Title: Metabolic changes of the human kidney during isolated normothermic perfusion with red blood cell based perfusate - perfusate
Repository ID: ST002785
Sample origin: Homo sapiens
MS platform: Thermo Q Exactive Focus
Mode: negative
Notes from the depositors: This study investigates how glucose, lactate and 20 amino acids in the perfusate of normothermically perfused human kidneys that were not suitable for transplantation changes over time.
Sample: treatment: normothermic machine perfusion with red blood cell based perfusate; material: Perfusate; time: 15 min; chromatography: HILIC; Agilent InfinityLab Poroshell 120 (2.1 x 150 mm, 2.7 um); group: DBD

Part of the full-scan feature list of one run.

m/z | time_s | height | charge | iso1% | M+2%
111.000 | 1147 | 6.5e4 | - | - | -
78.958 | 1147 | 5.2e4 | - | - | -
196.910 | 1148 | 1.2e5 | - | - | -
147.946 | 1149 | 4.5e4 | - | - | -
78.959 | 1149 | 3.9e4 | - | - | -
79.956 | 1149 | 3.1e4 | - | - | -
119.069 | 1149 | 4.8e4 | - | - | -
316.044 | 1150 | 6.4e4 | 1 | 24 | -
289.075 | 1150 | 2.2e5 | - | - | -
294.831 | 1150 | 4.7e4 | - | - | -
148.973 | 1150 | 4.1e4 | - | - | -
174.895 | 1150 | 3.4e4 | - | - | -
76.970 | 1151 | 1.0e5 | - | - | -
119.001 | 1152 | 5.0e4 | - | - | -
188.059 | 1152 | 3.2e4 | - | - | -
139.007 | 1152 | 3.6e4 | - | - | -
290.077 | 1153 | 3.9e4 | - | - | -
125.900 | 1153 | 3.9e4 | - | - | -
292.086 | 1153 | 6.2e4 | - | - | -
125.900 | 1154 | 3.9e4 | - | - | -
174.899 | 1155 | 5.0e4 | - | - | -
214.859 | 1156 | 4.1e4 | - | - | -
114.936 | 1156 | 3.6e4 | - | - | -
96.977 | 1157 | 1.3e5 | - | - | -
197.903 | 1157 | 5.3e4 | - | - | -
76.970 | 1158 | 1.0e5 | - | - | -
236.929 | 1158 | 8.0e4 | - | - | -
125.900 | 1158 | 4.5e4 | - | - | -
286.916 | 1158 | 3.8e4 | - | - | -
285.919 | 1158 | 8.1e4 | - | - | -
270.888 | 1158 | 5.5e4 | - | - | -
270.062 | 1158 | 4.2e4 | - | - | -
158.952 | 1159 | 8.5e4 | - | - | -
76.970 | 1160 | 9.7e4 | - | - | -
76.970 | 1162 | 1.0e5 | - | - | -
217.854 | 1162 | 8.4e4 | - | - | -
125.900 | 1162 | 4.0e4 | - | - | -
273.883 | 1164 | 2.0e5 | - | - | -
119.001 | 1165 | 4.5e4 | - | - | -
76.970 | 1166 | 1.1e5 | - | - | -
125.900 | 1166 | 3.7e4 | - | - | -
272.063 | 1169 | 1.0e5 | - | - | -
125.900 | 1169 | 4.3e4 | - | - | -
137.035 | 1169 | 3.1e4 | - | - | -
96.977 | 1169 | 1.4e5 | - | - | -
123.902 | 1170 | 1.1e5 | - | - | -
119.070 | 1170 | 4.6e4 | - | - | -
119.001 | 1172 | 4.4e4 | - | - | -
125.900 | 1173 | 3.5e4 | - | - | -
96.977 | 1174 | 1.3e5 | - | - | -
125.900 | 1176 | 3.7e4 | - | - | -
368.081 | 1178 | 1.2e5 | - | - | -
76.970 | 1178 | 1.1e5 | - | - | -
288.082 | 1178 | 1.0e5 | - | - | -
96.977 | 1179 | 1.4e5 | - | - | -
125.900 | 1180 | 4.0e4 | - | - | -
424.077 | 1180 | 3.8e4 | - | - | -
168.050 | 1182 | 1.5e5 | - | - | -
119.000 | 1182 | 4.4e4 | - | - | -
290.107 | 1182 | 3.7e4 | - | - | -
436.059 | 1182 | 9.7e4 | - | - | -
186.077 | 1184 | 9.1e4 | - | - | -
96.977 | 1184 | 1.4e5 | - | - | -
125.900 | 1185 | 3.6e4 | - | - | -
76.970 | 1189 | 1.2e5 | - | - | -
348.934 | 1190 | 4.6e4 | - | - | -
187.072 | 1190 | 3.7e4 | - | - | -
229.119 | 1190 | 6.9e4 | - | - | -
125.900 | 1192 | 4.2e4 | - | - | -
119.000 | 1193 | 4.2e4 | - | - | -
96.977 | 1194 | 1.4e5 | - | - | -
249.986 | 1194 | 3.2e4 | - | - | -
76.970 | 1194 | 1.3e5 | - | - | -
167.057 | 1196 | 1.8e5 | - | - | -
615.174 | 1197 | 7.1e4 | - | - | -
125.900 | 1197 | 4.1e4 | - | - | -
153.992 | 1197 | 3.9e4 | - | - | -
119.070 | 1199 | 4.3e4 | - | - | -
232.979 | 1199 | 1.5e5 | - | - | -
76.970 | 1199 | 1.1e5 | - | - | -
220.971 | 1199 | 5.7e4 | - | - | -
96.977 | 1200 | 1.5e5 | - | - | -
244.961 | 1200 | 7.8e4 | - | - | -
154.947 | 1201 | 1.2e5 | - | - | -
96.977 | 1202 | 1.4e5 | - | - | -
119.071 | 1202 | 3.6e4 | - | - | -
248.988 | 1202 | 4.0e4 | - | - | -
76.970 | 1203 | 1.2e5 | - | - | -
123.022 | 1203 | 6.5e4 | - | - | -
364.055 | 1205 | 8.0e4 | - | - | -
119.070 | 1205 | 3.6e4 | - | - | -
557.150 | 1207 | 3.8e4 | - | - | -
79.956 | 1207 | 3.3e4 | - | - | -
555.154 | 1211 | 2.1e5 | 1 | 30 | -
292.115 | 1211 | 4.2e4 | - | - | -
96.977 | 1211 | 1.5e5 | - | - | -
151.026 | 1212 | 1.2e5 | - | - | -
125.900 | 1212 | 4.2e4 | - | - | -
313.931 | 1214 | 5.4e4 | - | - | -
119.000 | 1214 | 3.6e4 | - | - | -
140.986 | 1219 | 5.5e4 | - | - | -
236.953 | 1219 | 9.9e4 | - | - | -
125.900 | 1220 | 3.4e4 | - | - | -
96.977 | 1220 | 1.5e5 | - | - | -
237.950 | 1220 | 1.2e5 | - | - | -
119.000 | 1220 | 3.6e4 | - | - | -
125.900 | 1224 | 3.9e4 | - | - | -
232.924 | 1224 | 3.8e4 | - | - | -
208.934 | 1225 | 2.4e5 | - | - | -
96.977 | 1225 | 1.5e5 | - | - | -
140.986 | 1226 | 5.4e4 | - | - | -
157.976 | 1226 | 4.9e4 | - | - | -
125.900 | 1226 | 3.4e4 | - | - | -
76.970 | 1227 | 1.4e5 | - | - | -
173.957 | 1227 | 1.1e5 | - | - | -
96.977 | 1228 | 1.5e5 | - | - | -
119.069 | 1228 | 3.6e4 | - | - | -
96.977 | 1229 | 1.5e5 | - | - | -
119.001 | 1229 | 3.3e4 | - | - | -
95.980 | 1231 | 2.4e5 | - | - | -
96.977 | 1232 | 1.4e5 | - | - | -
214.022 | 1233 | 3.6e4 | - | - | -
210.931 | 1234 | 1.1e5 | - | - | -
119.070 | 1234 | 3.1e4 | - | - | -
304.078 | 1235 | 4.9e4 | - | - | -
125.900 | 1235 | 3.7e4 | - | - | -
577.135 | 1237 | 3.6e4 | - | - | -
140.986 | 1241 | 4.9e4 | - | - | -
199.170 | 1243 | 7.7e4 | - | - | -
96.977 | 1243 | 1.4e5 | - | - | -
370.060 | 1243 | 1.5e5 | - | - | -
162.893 | 1243 | 3.6e4 | - | - | -
96.977 | 1246 | 1.5e5 | - | - | -
76.970 | 1246 | 1.4e5 | - | - | -
143.915 | 1248 | 9.0e4 | - | - | -
140.986 | 1248 | 4.5e4 | - | - | -
96.977 | 1251 | 1.5e5 | - | - | -
76.970 | 1251 | 1.4e5 | - | - | -
96.985 | 1256 | 4.1e4 | - | - | -
140.986 | 1256 | 5.1e4 | - | - | -
144.975 | 1257 | 7.8e4 | - | - | -
96.977 | 1258 | 1.6e5 | - | - | -
96.977 | 1260 | 1.5e5 | - | - | -
308.060 | 1260 | 1.2e5 | - | - | -
96.977 | 1266 | 1.4e5 | - | - | -
96.977 | 1270 | 1.5e5 | - | - | -
188.965 | 1272 | 3.6e4 | - | - | -
76.970 | 1273 | 1.4e5 | - | - | -
237.871 | 1274 | 3.4e4 | - | - | -
119.000 | 1275 | 3.2e4 | - | - | -
238.870 | 1276 | 3.5e4 | - | - | -
96.977 | 1276 | 1.5e5 | - | - | -
336.898 | 1277 | 6.0e4 | - | - | -
240.870 | 1283 | 4.8e4 | - | - | -
96.977 | 1284 | 1.3e5 | - | - | -
76.970 | 1290 | 1.4e5 | - | - | -
96.977 | 1300 | 1.4e5 | - | - | -
118.005 | 1305 | 3.7e4 | - | - | -
404.014 | 1306 | 6.9e4 | - | - | -
468.029 | 1306 | 5.4e4 | - | - | -
123.022 | 1306 | 3.7e4 | - | - | -
96.977 | 1309 | 1.4e5 | - | - | -
141.011 | 1313 | 3.3e4 | - | - | -
316.890 | 1313 | 6.6e4 | - | - | -
140.986 | 1314 | 4.8e4 | - | - | -
174.956 | 1314 | 5.3e4 | - | - | -
174.956 | 1317 | 5.0e4 | - | - | -
96.977 | 1318 | 1.4e5 | - | - | -
96.977 | 1321 | 1.3e5 | - | - | -
174.955 | 1321 | 4.3e4 | - | - | -
96.977 | 1324 | 1.2e5 | - | - | -
171.831 | 1324 | 4.2e4 | - | - | -
96.977 | 1325 | 1.3e5 | - | - | -
118.927 | 1326 | 8.5e4 | - | - | -
275.935 | 1326 | 3.7e4 | - | - | -
111.020 | 1328 | 9.4e4 | - | - | -
167.836 | 1328 | 6.7e4 | - | - | -
98.967 | 1328 | 7.0e4 | - | - | -
219.175 | 1329 | 9.7e4 | - | - | -
174.956 | 1330 | 3.6e4 | - | - | -
324.052 | 1330 | 5.7e4 | - | - | -
96.977 | 1331 | 1.3e5 | - | - | -
311.168 | 1332 | 7.5e4 | - | - | -
76.970 | 1332 | 1.3e5 | - | - | -
293.176 | 1333 | 3.4e4 | - | - | -
196.853 | 1334 | 3.8e4 | - | - | -
322.055 | 1335 | 1.5e5 | - | - | -
276.931 | 1337 | 1.3e5 | - | - | -
96.977 | 1338 | 1.3e5 | - | - | -
96.977 | 1340 | 1.2e5 | - | - | -
339.199 | 1340 | 4.9e4 | - | - | -
145.050 | 1342 | 3.2e4 | - | - | -
123.989 | 1344 | 7.1e4 | - | - | -
192.078 | 1346 | 3.9e4 | - | - | -
172.088 | 1347 | 9.7e4 | 1 | 11 | -
145.077 | 1347 | 1.1e5 | - | - | -
205.159 | 1349 | 1.8e5 | - | - | -
198.954 | 1349 | 7.2e4 | - | - | -
134.080 | 1351 | 3.2e4 | - | - | -
150.075 | 1352 | 3.5e4 | - | - | -
96.977 | 1353 | 1.1e5 | - | - | -
137.892 | 1353 | 3.3e4 | - | - | -
146.025 | 1353 | 6.1e4 | - | - | -
169.834 | 1354 | 7.4e4 | - | - | -
194.856 | 1356 | 3.9e4 | - | - | -
257.939 | 1358 | 3.4e4 | - | - | -
151.051 | 1359 | 1.6e5 | - | - | -
140.986 | 1359 | 4.4e4 | - | - | -
248.973 | 1359 | 2.0e5 | - | - | -
96.977 | 1359 | 1.1e5 | - | - | -
270.088 | 1359 | 5.7e4 | - | - | -
178.963 | 1359 | 3.6e4 | - | - | -
114.934 | 1360 | 1.3e5 | - | - | -
96.977 | 1361 | 1.1e5 | - | - | -
227.201 | 1362 | 1.9e5 | - | - | -
96.977 | 1364 | 1.2e5 | - | - | -
163.008 | 1365 | 3.4e4 | - | - | -
132.868 | 1365 | 1.5e5 | - | - | -
101.061 | 1366 | 1.0e5 | - | - | -
129.092 | 1366 | 7.3e4 | - | - | -
183.097 | 1366 | 6.9e4 | - | - | -
339.926 | 1366 | 3.5e4 | - | - | -
158.956 | 1367 | 7.7e4 | - | - | -
83.033 | 1367 | 1.2e5 | - | - | -
81.046 | 1367 | 1.0e5 | 1 | 10 | -
115.076 | 1367 | 8.5e4 | - | - | -
87.045 | 1367 | 7.9e4 | - | - | -
136.863 | 1368 | 3.3e4 | - | - | -
135.895 | 1369 | 1.2e5 | - | - | -
297.152 | 1369 | 3.2e4 | - | - | -
325.184 | 1370 | 7.7e4 | - | - | -
269.248 | 1370 | 6.3e4 | - | - | -
214.859 | 1370 | 5.1e4 | - | - | -
140.986 | 1370 | 4.5e4 | - | - | -
319.152 | 1370 | 4.0e4 | - | - | -
126.905 | 1370 | 3.7e4 | - | - | -
245.894 | 1370 | 3.4e4 | - | - | -
85.999 | 1371 | 1.1e5 | - | - | -
96.986 | 1371 | 7.6e4 | - | - | -
132.900 | 1371 | 7.5e4 | - | - | -
119.061 | 1371 | 7.4e4 | - | - | -
141.923 | 1371 | 5.9e4 | - | - | -
158.939 | 1372 | 1.1e5 | - | - | -
135.093 | 1374 | 9.2e4 | - | - | -
123.056 | 1374 | 2.1e5 | - | - | -
206.163 | 1374 | 3.4e4 | - | - | -
134.973 | 1375 | 9.7e4 | - | - | -
101.981 | 1375 | 3.6e4 | - | - | -
214.071 | 1376 | 2.2e5 | - | - | -
221.104 | 1376 | 1.6e5 | - | - | -
160.954 | 1376 | 7.5e4 | - | - | -
294.831 | 1376 | 3.6e4 | 1 | 30 | -
349.074 | 1376 | 1.8e5 | - | - | -
281.248 | 1376 | 1.6e5 | 1 | 20 | -
161.913 | 1376 | 1.4e5 | - | - | -
253.217 | 1376 | 1.1e5 | - | - | -
140.986 | 1376 | 4.4e4 | - | - | -
298.913 | 1376 | 3.5e4 | - | - | -
214.047 | 1376 | 4.0e4 | - | - | -
175.124 | 1377 | 5.6e4 | - | - | -
176.983 | 1377 | 8.7e4 | - | - | -
209.129 | 1377 | 3.8e4 | - | - | -
214.135 | 1378 | 2.5e5 | 1 | 15 | -
84.009 | 1378 | 1.1e5 | - | - | -
159.075 | 1378 | 5.7e4 | - | - | -
235.120 | 1378 | 4.8e4 | - | - | -
194.093 | 1378 | 4.7e4 | - | - | -
357.937 | 1378 | 4.5e4 | - | - | -
279.233 | 1378 | 3.4e4 | - | - | -
189.139 | 1378 | 8.9e4 | - | - | -
243.899 | 1378 | 8.8e4 | - | - | -
201.122 | 1378 | 6.4e4 | - | - | -
180.078 | 1378 | 4.3e4 | - | - | -
206.942 | 1378 | 2.3e5 | - | - | -
96.977 | 1378 | 1.0e5 | - | - | -
137.072 | 1378 | 4.7e4 | - | - | -
140.986 | 1378 | 4.4e4 | - | - | -
257.239 | 1378 | 3.7e4 | - | - | -
217.854 | 1379 | 1.1e5 | - | - | -
131.061 | 1379 | 3.9e4 | - | - | -
371.055 | 1379 | 3.3e4 | - | - | -
241.217 | 1380 | 1.2e5 | 1 | 17 | -
96.977 | 1380 | 9.7e4 | - | - | -
161.108 | 1380 | 8.3e4 | - | - | -
146.966 | 1380 | 2.6e5 | - | - | -
284.267 | 1380 | 2.5e5 | - | - | -
210.088 | 1380 | 1.4e5 | - | - | -
116.010 | 1380 | 5.4e4 | - | - | -
160.935 | 1380 | 5.0e4 | - | - | -
258.921 | 1380 | 4.2e4 | - | - | -
228.205 | 1380 | 3.6e4 | - | - | -
394.867 | 1380 | 3.6e4 | - | - | -
150.111 | 1380 | 3.1e4 | - | - | -
96.977 | 1392 | 4.3e4 | - | - | -
96.977 | 1395 | 4.5e4 | - | - | -
324.051 | 1400 | 4.8e4 | - | - | -
322.055 | 1402 | 1.3e5 | 1 | 9 | -
133.066 | 1402 | 1.2e5 | - | - | -
232.924 | 1404 | 1.4e5 | - | - | -
243.899 | 1404 | 6.8e4 | - | - | -
173.957 | 1404 | 6.3e4 | 1 | 12 | -
154.947 | 1404 | 6.0e4 | - | - | -
310.901 | 1404 | 4.9e4 | - | - | -
232.979 | 1404 | 4.8e4 | - | - | -
174.954 | 1404 | 3.6e4 | - | - | -
114.936 | 1405 | 3.2e4 | - | - | -
83.025 | 1407 | 6.9e4 | - | - | -
162.913 | 1407 | 6.0e4 | - | - | -
115.921 | 1407 | 5.1e4 | - | - | -
118.932 | 1407 | 4.5e4 | - | - | -
234.819 | 1408 | 3.4e4 | - | - | -
294.831 | 1408 | 2.5e5 | 1 | 28 | 9
201.906 | 1408 | 9.0e4 | - | - | -
316.778 | 1408 | 8.0e4 | 1 | 29 | 10
101.981 | 1409 | 3.7e4 | - | - | -
217.853 | 1409 | 2.9e5 | - | - | -
219.175 | 1409 | 2.0e5 | 1 | 19 | -
187.051 | 1409 | 9.1e4 | 1 | 12 | -
156.921 | 1409 | 4.9e4 | - | - | -
248.080 | 1409 | 3.4e4 | - | - | -
404.014 | 1410 | 2.0e5 | 1 | 24 | 8
214.859 | 1410 | 1.3e5 | - | - | -
152.035 | 1410 | 8.2e4 | 1 | 9 | -
394.867 | 1410 | 5.7e4 | - | - | -
316.889 | 1410 | 5.5e4 | - | - | -
357.937 | 1410 | 4.3e4 | 1 | 17 | -
149.108 | 1410 | 2.8e5 | 1 | 8 | -
114.934 | 1410 | 2.7e5 | - | - | -
158.072 | 1410 | 2.1e5 | 1 | 8 | -
135.895 | 1410 | 1.9e5 | - | - | -
200.119 | 1410 | 1.8e5 | 1 | 9 | -
163.087 | 1410 | 1.7e5 | 1 | 9 | -
195.905 | 1410 | 1.7e5 | 1 | 6 | -
118.927 | 1410 | 1.6e5 | - | - | -
149.072 | 1410 | 1.6e5 | 1 | 8 | -
109.040 | 1410 | 1.5e5 | - | - | -
95.980 | 1410 | 1.4e5 | - | - | -
138.013 | 1410 | 1.3e5 | - | - | -
85.999 | 1410 | 1.2e5 | - | - | -
76.970 | 1410 | 1.0e5 | - | - | -
123.056 | 1410 | 1.0e5 | - | - | -
160.935 | 1410 | 1.0e5 | - | - | -
158.939 | 1410 | 1.0e5 | - | - | -
132.900 | 1410 | 9.7e4 | - | - | -
272.883 | 1410 | 9.5e4 | - | - | -
96.977 | 1410 | 9.2e4 | - | - | -
81.046 | 1410 | 8.3e4 | - | - | -
214.135 | 1410 | 8.2e4 | - | - | -
221.104 | 1410 | 7.1e4 | - | - | -
218.852 | 1410 | 6.6e4 | - | - | -
151.051 | 1410 | 6.3e4 | - | - | -
192.911 | 1410 | 6.1e4 | - | - | -
123.902 | 1410 | 5.4e4 | - | - | -
137.892 | 1410 | 5.1e4 | - | - | -
84.009 | 1410 | 4.7e4 | - | - | -
196.903 | 1410 | 4.5e4 | - | - | -
123.988 | 1410 | 4.5e4 | - | - | -
141.923 | 1410 | 3.7e4 | - | - | -
159.939 | 1410 | 3.6e4 | - | - | -
145.077 | 1410 | 3.4e4 | - | - | -
98.967 | 1410 | 3.3e4 | - | - | -
111.020 | 1410 | 3.3e4 | - | - | -
305.082 | 1411 | 2.5e5 | 1 | 19 | 6
151.040 | 1411 | 2.2e5 | 1 | 7 | -
229.050 | 1411 | 1.6e5 | 1 | 14 | -
137.024 | 1411 | 1.4e5 | - | - | -
197.061 | 1411 | 6.9e4 | - | - | -
86.025 | 1411 | 5.5e4 | - | - | -
289.087 | 1411 | 5.3e4 | - | - | -
149.061 | 1411 | 5.2e4 | - | - | -
227.071 | 1411 | 4.9e4 | - | - | -
397.108 | 1411 | 4.4e4 | 1 | 21 | -
381.113 | 1411 | 4.2e4 | - | - | -
243.066 | 1411 | 3.9e4 | - | - | -
255.233 | 1414 | 1.5e5 | 1 | 17 | -
286.078 | 1414 | 1.4e5 | 1 | 6 | -
172.958 | 1414 | 9.2e4 | - | - | -
194.906 | 1414 | 5.3e4 | - | - | -
186.103 | 1414 | 4.0e4 | 1 | 11 | -
166.054 | 1414 | 3.9e4 | - | - | -
155.002 | 1414 | 1.9e5 | - | - | -
94.980 | 1418 | 7.9e4 | - | - | -
82.030 | 1418 | 4.1e4 | - | - | -
141.017 | 1433 | 3.8e4 | - | - | -
82.030 | 1434 | 3.3e4 | - | - | -
155.002 | 1434 | 2.6e5 | 1 | 2 | 4
133.066 | 1434 | 7.4e4 | - | - | -
119.035 | 1434 | 7.0e4 | 1 | 6 | 5
73.029 | 1434 | 3.2e4 | 1 | 5 | -
146.966 | 1435 | 1.3e5 | - | - | -
349.073 | 1440 | 1.1e5 | 1 | 11 | -
161.913 | 1440 | 6.6e4 | - | - | -
244.897 | 1444 | 1.4e5 | 1 | 6 | 6
283.264 | 1444 | 8.2e4 | - | - | -
213.078 | 1444 | 4.7e4 | - | - | -
245.894 | 1448 | 2.3e5 | - | - | -
245.894 | 1458 | 1.3e5 | - | - | -
155.002 | 1460 | 1.2e5 | - | - | -
133.066 | 1466 | 7.4e4 | - | - | -
146.966 | 1466 | 3.3e4 | - | - | -
